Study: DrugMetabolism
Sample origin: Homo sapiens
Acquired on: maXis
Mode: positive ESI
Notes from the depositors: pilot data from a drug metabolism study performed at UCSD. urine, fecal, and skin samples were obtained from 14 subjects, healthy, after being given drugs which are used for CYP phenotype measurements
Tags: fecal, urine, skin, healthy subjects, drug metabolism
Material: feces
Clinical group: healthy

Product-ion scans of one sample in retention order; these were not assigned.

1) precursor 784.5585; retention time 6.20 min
strong (>30%): 784.564 782.204 781.530 781.319 777.431 775.563 767.012 766.701 763.464 723.338 704.994 679.448 647.078 621.421 619.413 563.369 466.279 447.303 403.287 302.705 273.189 273.159 267.174 234.171 215.145 195.149 186.123 176.134 175.133 157.102 135.089 115.071 99.078 88.037

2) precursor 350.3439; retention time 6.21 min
strong (>30%): 350.340
weak (<5%): 346.920 334.210 329.322 326.205 302.900 296.682 280.113 224.882 215.951 190.899 127.144

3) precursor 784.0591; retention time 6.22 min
strong (>30%): 784.064 780.634 765.583 737.512 701.087 698.734 679.037 447.297 443.123 331.226 313.197 312.209 275.840 273.186 267.157 215.163 186.123 172.960 157.124 157.099 150.050
medium (5-30%): 780.571 779.118 761.858 722.047 706.816 610.723 580.356 419.349 335.216 117.082 115.074

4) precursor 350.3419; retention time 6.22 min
strong (>30%): 350.342
medium (5-30%): 296.676
weak (<5%): 328.175 315.309 312.118 308.923 303.062 293.104 243.055 237.097 233.035 218.073 213.864 178.055 176.952

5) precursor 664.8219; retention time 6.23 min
strong (>30%): 607.393 552.336 551.337 495.273 439.201 233.172 175.132 117.087
medium (5-30%): 662.477 640.447 608.397 605.325 579.168 553.288 513.063 497.254 496.260 477.756 432.293 419.193 391.294 365.146 357.264 333.271 328.313 276.862 264.995 254.050 237.052 237.033 224.170 215.155 118.089 115.963 115.071 99.075

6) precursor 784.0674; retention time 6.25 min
strong (>30%): 780.009 775.545 742.688 721.550 721.439 679.464 676.023 447.326 412.994 398.778 365.137 337.214 198.965 179.124 175.134 117.088 87.040
medium (5-30%): 781.474 728.480 718.905 620.389 566.739 565.257 476.310 466.361 429.263 403.276 395.802 389.262 366.125 358.824 305.226 285.130 277.174 249.104 160.094

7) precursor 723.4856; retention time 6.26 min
strong (>30%): 685.438 664.458 663.451
medium (5-30%): 686.446 665.456 609.416 608.389 607.401 551.328 495.270 383.141
weak (<5%): 721.680 704.906 699.892 692.602 663.251 609.355 608.349 553.231 552.367 552.323 540.002 496.268 439.200 417.923 389.253 388.755 341.213 323.085 307.814 205.195 191.904 175.126 117.086 108.081 90.973

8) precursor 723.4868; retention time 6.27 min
strong (>30%): 664.460 663.453 551.326
medium (5-30%): 686.440 685.436 665.464 608.396 607.392 552.337 495.263 439.204
weak (<5%): 687.448 666.460 609.401 554.334 553.331 497.270 496.265 440.199 383.142 327.073

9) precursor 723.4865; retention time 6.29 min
strong (>30%): 664.460 663.456 607.391 551.330
medium (5-30%): 686.437 685.435 665.460 608.392 552.330 495.263 439.204
weak (<5%): 664.523 663.524 609.396 551.267 496.266 383.135

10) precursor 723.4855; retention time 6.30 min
strong (>30%): 664.459 663.453
medium (5-30%): 686.437 685.438 665.459 608.395 607.393 552.331 551.329 496.271 495.266 439.204
weak (<5%): 687.441 609.401 383.139

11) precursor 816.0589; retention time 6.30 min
strong (>30%): 816.063
medium (5-30%): 814.550 813.077 679.476 553.226 449.318 353.993 337.104 333.227 186.119 152.078 117.084
weak (<5%): 813.425 783.863 775.356 771.674 748.705 664.470 652.602 607.381 570.558 561.142 504.340 503.115 498.358 439.206 350.260 349.260 331.721 331.214 302.206 283.130 273.187 231.156 217.180 115.071

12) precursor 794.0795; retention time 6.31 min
strong (>30%): 349.260 291.212 262.195 233.174 204.154 175.132 137.104 117.088 115.071 108.082 99.077
medium (5-30%): 773.364 756.343 715.530 663.441 658.478 483.353 474.345 425.309 407.301 378.281 358.266 263.200 251.182 234.172 224.160 195.148 177.131 176.136 173.117 166.127 157.119 116.076 101.092 87.040 81.067

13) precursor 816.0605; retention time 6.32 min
strong (>30%): 816.065
medium (5-30%): 814.551 814.072 813.078 447.286 244.167
weak (<5%): 812.533 795.562 780.448 742.079 621.426 607.182 547.004 463.267 447.826 445.279 389.282 363.911 331.205 318.944 302.710 285.014 282.828 272.167 264.181 246.175 235.981 233.172 224.095 221.067 215.146 207.235 185.112 151.111 117.083 99.074

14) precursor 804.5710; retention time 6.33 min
strong (>30%): 622.419 621.424 563.378 360.753 331.224 313.200 302.209 273.183 244.166 233.170 215.142 186.120 175.125 157.118 117.088 101.094 81.026
medium (5-30%): 795.557 679.474 679.445 640.642 564.379 505.332 503.301 447.314 447.286 445.273 389.268 301.203 293.205 291.219 272.185 235.160 185.113 157.100 99.077

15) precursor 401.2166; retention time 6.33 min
strong (>30%): 352.678
medium (5-30%): 399.297 390.702 389.703 377.994 377.004 358.999 354.182 353.679 353.178 342.363 338.060 325.652 313.940 313.075 262.056 250.064 245.933 231.143 213.015 184.011 79.024
weak (<5%): 380.830 369.996 368.996 355.680 355.174 352.781 328.983 317.983 299.163 264.034 191.139 187.950 161.078 101.094

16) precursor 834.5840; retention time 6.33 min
strong (>30%): 173.077
medium (5-30%): 803.101 796.573 755.346 737.508 735.426 686.428 677.443 672.944 671.672 669.202 621.428 508.228 487.228 476.835 467.305 447.280 426.334 418.300 360.254 322.222 309.227 302.206 301.699 272.208 244.163 233.168 187.121 175.142 174.109 174.085 169.095 157.116 133.084 117.090 115.079

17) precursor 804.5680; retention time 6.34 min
strong (>30%): 795.551 679.468 621.417 563.376 505.335 389.249 331.224 273.187 244.165 186.122 185.114 175.133 157.101 117.089
medium (5-30%): 801.530 801.035 776.069 737.508 735.498 505.289 503.317 476.335 447.300 360.254 302.711 302.210 270.705 235.159 233.173 215.162 215.147 214.137 206.139 115.073 101.093 81.026

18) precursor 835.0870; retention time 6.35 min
strong (>30%): 302.205 173.076
medium (5-30%): 833.546 832.437 805.084 795.459 737.503 685.512 679.445 621.425 564.402 563.401 543.133 505.335 467.180 463.884 447.291 421.955 418.296 389.275 349.273 331.225 328.809 321.166 293.198 291.727 273.188 244.164 215.146 194.120 186.124 176.139 175.135 117.091 116.073 115.078

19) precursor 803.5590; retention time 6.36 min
strong (>30%): 801.035 800.537 796.542 795.545 679.457 621.422 619.403 563.376 506.338 505.342 448.289 389.253 360.252 331.228 302.209 273.189 244.163 233.172 215.142 186.121 175.132 157.116 157.103 117.090 115.070 99.078 81.025
medium (5-30%): 801.546 487.321 447.303 418.299 302.710 301.197 274.195 108.082 101.089

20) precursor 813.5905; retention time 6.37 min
strong (>30%): 813.580 389.265 99.078
medium (5-30%): 812.085 811.513 808.266 804.572 795.556 778.249 768.368 759.543 750.019 747.384 727.895 663.446 649.491 644.552 621.414 606.321 583.673 577.015 563.404 503.308 466.290 383.282 303.093 298.043 292.223 273.191 214.126 194.997 192.077 186.130 123.095 123.083

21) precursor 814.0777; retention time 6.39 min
strong (>30%): 811.523 805.068 738.462 663.461 610.167 563.383 562.382 505.330 504.119 503.104 446.292 429.086 389.766 389.264 359.012 356.072 310.230 299.061 293.166 264.278 235.160 215.146 175.130 151.086 148.084 117.091 103.075
medium (5-30%): 717.541 683.621 664.444 575.052 535.272 451.190 403.266 388.974 239.235

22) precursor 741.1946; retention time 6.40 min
strong (>30%): 503.110 429.091 359.031 299.063 239.092
medium (5-30%): 505.149 505.103 504.113 431.089 430.093 416.041 415.036 369.117 360.025 357.072 356.065 355.066 301.062 300.061 295.106 285.005 281.051 240.100 167.053 149.041
weak (<5%): 739.564 737.557 506.088 446.127 361.018 344.970 241.086 225.043 221.081 207.039 147.063

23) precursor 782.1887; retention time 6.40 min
strong (>30%): 782.184 372.099 357.066 301.062
medium (5-30%): 779.032 505.111 497.836 447.114 431.084 430.090 429.086 392.284 374.100 373.096 371.100 361.029 360.995 359.032 358.066 356.069 355.074 300.068 286.009 284.999 268.995 233.173 227.051 223.063 204.151 195.006 137.108 124.084 117.089 115.074 108.083 101.090

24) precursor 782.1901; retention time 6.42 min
strong (>30%): 782.191 356.070 175.133
medium (5-30%): 737.972 681.341 679.058 608.445 564.995 543.053 524.191 506.110 448.133 447.087 446.131 445.109 432.092 431.086 430.049 416.035 374.092 373.105 372.095 359.034 357.080 355.065 337.100 301.089 299.071 297.090 283.047 267.991 234.162 225.038 224.049 166.126 117.088

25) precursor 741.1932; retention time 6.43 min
strong (>30%): 503.107 429.090 299.061
medium (5-30%): 738.550 505.108 504.107 431.080 430.089 419.034 416.037 415.027 403.286 361.026 360.053 359.029 356.071 355.069 344.979 342.031 341.021 301.054 300.062 281.051 240.096 239.096 225.042 223.061 167.053 157.117 149.041
weak (<5%): 506.724 417.028 285.015 241.092 222.083 147.060

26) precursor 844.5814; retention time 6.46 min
strong (>30%): 844.578
medium (5-30%): 842.566 842.253 842.113 841.688 841.579 834.111 796.565 779.118 779.028 757.657 737.521 708.729 685.430 683.661 682.638 664.643 561.372 503.325 449.159 444.815 396.770 369.265 359.254 337.106 329.182 197.079 175.139 118.092 81.026
weak (<5%): 778.007 664.609 489.122 419.249 313.212 232.933

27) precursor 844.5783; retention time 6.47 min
strong (>30%): 844.581
medium (5-30%): 842.568 842.104 118.092 117.086
weak (<5%): 841.594 834.066 828.102 806.031 797.499 795.914 758.567 716.349 681.112 665.643 664.618 621.423 564.406 547.429 503.315 457.767 447.296 419.275 403.280 397.267 373.310 367.253 365.120 360.738 272.173 215.161 205.196 195.081 186.127 186.108 176.135

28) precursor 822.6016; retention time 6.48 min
strong (>30%): 291.215 233.173 175.131 166.127 157.123 117.088
medium (5-30%): 819.569 819.403 808.664 755.553 646.604 541.401 483.352 425.310 417.812 378.280 367.275 349.256 309.227 291.718 271.195 264.266 262.198 234.177 217.177 216.166 204.157 195.172 195.151 159.134 158.123 137.101 115.070 108.082 99.075 87.037

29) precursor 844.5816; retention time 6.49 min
strong (>30%): 844.579
medium (5-30%): 842.604
weak (<5%): 842.092 841.135 841.083 840.582 834.072 798.535 793.510 679.462 668.745 648.356 631.038 623.429 621.460 563.283 505.346 503.313 447.285 389.281 385.266 376.258 372.249 371.005 335.960 303.117 302.211 301.194 291.013 244.162 233.168 231.154 214.034 186.118 184.109 157.104

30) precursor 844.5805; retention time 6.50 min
strong (>30%): 844.583
medium (5-30%): 842.604 842.120
weak (<5%): 843.057 841.572 841.100 838.834 834.128 833.598 738.526 736.550 683.631 664.630 621.406 609.336 498.305 469.219 447.348 447.289 429.337 403.262 389.304 389.255 388.240 371.237 331.244 309.279 302.206 301.197 274.190 273.189 215.151 186.127 175.100 157.095 117.099

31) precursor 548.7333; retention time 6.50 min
strong (>30%): 233.174 175.134 166.127 137.101 117.090 115.075
medium (5-30%): 546.332 545.428 545.342 530.521 521.942 502.105 477.582 451.828 439.326 435.858 408.789 383.259 383.200 324.184 321.109 309.228 303.066 291.215 288.847 264.266 231.214 181.133 176.993 173.106 170.919 157.987 131.060 108.080 99.077 79.054

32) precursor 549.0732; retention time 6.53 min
strong (>30%): 291.215 233.173 166.127 117.088 115.072 108.082 87.041
medium (5-30%): 547.249 547.022 546.486 546.395 530.144 528.190 519.040 502.793 483.318 452.739 408.317 387.276 381.301 361.795 353.025 327.013 278.147 267.239 264.272 209.075 205.961 204.149 195.148 176.134 175.133 163.045 161.134 157.117 137.102

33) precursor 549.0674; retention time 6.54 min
strong (>30%): 291.214 233.175 175.137 137.104 117.088 99.079
medium (5-30%): 549.068 546.343 546.165 524.400 511.005 507.010 502.010 465.380 460.310 442.962 439.329 425.313 382.320 381.223 367.271 349.259 337.096 266.263 234.184 204.152 195.144 176.135 173.115 166.122 157.118 116.077 115.962 115.070 108.082 100.080

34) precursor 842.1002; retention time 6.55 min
strong (>30%): 842.105 737.496 563.395 538.466 206.136 115.069
medium (5-30%): 835.564 796.520 778.195 769.182 754.024 720.482 718.915 708.995 682.652 680.462 568.787 520.067 495.703 476.328 472.081 432.990 408.050 404.282 403.285 390.272 337.119 337.093 320.195 310.685 273.189 234.179 207.126 160.138 117.091

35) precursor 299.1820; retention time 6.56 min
strong (>30%): 299.184
medium (5-30%): 297.227 255.175 253.182 251.905 235.910 235.885 233.997 181.196 167.144 97.096 97.062

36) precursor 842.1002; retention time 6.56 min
strong (>30%): 842.105 655.002 645.384 621.418 603.413 493.911 476.354 215.149 155.109
medium (5-30%): 839.775 837.879 822.002 784.741 605.224 551.497 539.027 526.652 505.328 492.362 455.882 445.304 406.308 367.331 349.252 328.922 313.197 309.217 283.266 244.167 229.108 216.150 205.157 195.107 169.089 115.074 83.082

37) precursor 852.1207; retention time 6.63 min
strong (>30%): 233.173 117.088 99.077
medium (5-30%): 832.607 828.923 735.556 541.409 474.862 474.819 446.123 445.824 426.317 407.359 367.271 351.231 349.262 337.096 320.237 295.214 291.216 271.190 262.194 253.187 229.140 216.166 213.137 204.169 195.149 192.088 186.124 175.130 166.125 157.124 115.072 108.085 101.090

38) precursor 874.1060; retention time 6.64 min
strong (>30%): 874.101 872.582
medium (5-30%): 872.126 871.686 871.645 871.101 865.804 837.578 813.831 795.569 771.443 643.526 503.312 428.814 412.976 407.016 390.211 377.266 369.258 361.159 337.103 287.175 273.183 259.002 248.010 242.145 219.031 186.119 175.132 158.983 137.109 117.091 107.018 102.095 87.038 81.026

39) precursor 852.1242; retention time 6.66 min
strong (>30%): 291.216 262.194 233.175 204.150 175.132 137.105 117.087 108.083
medium (5-30%): 715.528 541.395 523.388 483.354 465.344 426.313 425.312 378.797 367.260 350.263 349.759 320.743 320.238 235.188 234.181 233.149 224.169 195.146 176.130 166.122 159.134 157.115 146.099 118.092 115.073 101.092 99.074 87.041

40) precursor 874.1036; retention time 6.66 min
strong (>30%): 874.103 872.593
medium (5-30%): 871.619 233.172 87.038
weak (<5%): 872.110 870.503 863.620 854.038 853.583 842.603 834.002 735.503 689.435 680.471 622.416 621.424 558.234 523.356 501.156 447.317 429.282 401.986 389.266 363.913 316.038 273.189 255.173 244.146 229.148 186.124 185.111 179.057 166.128 117.090 81.021
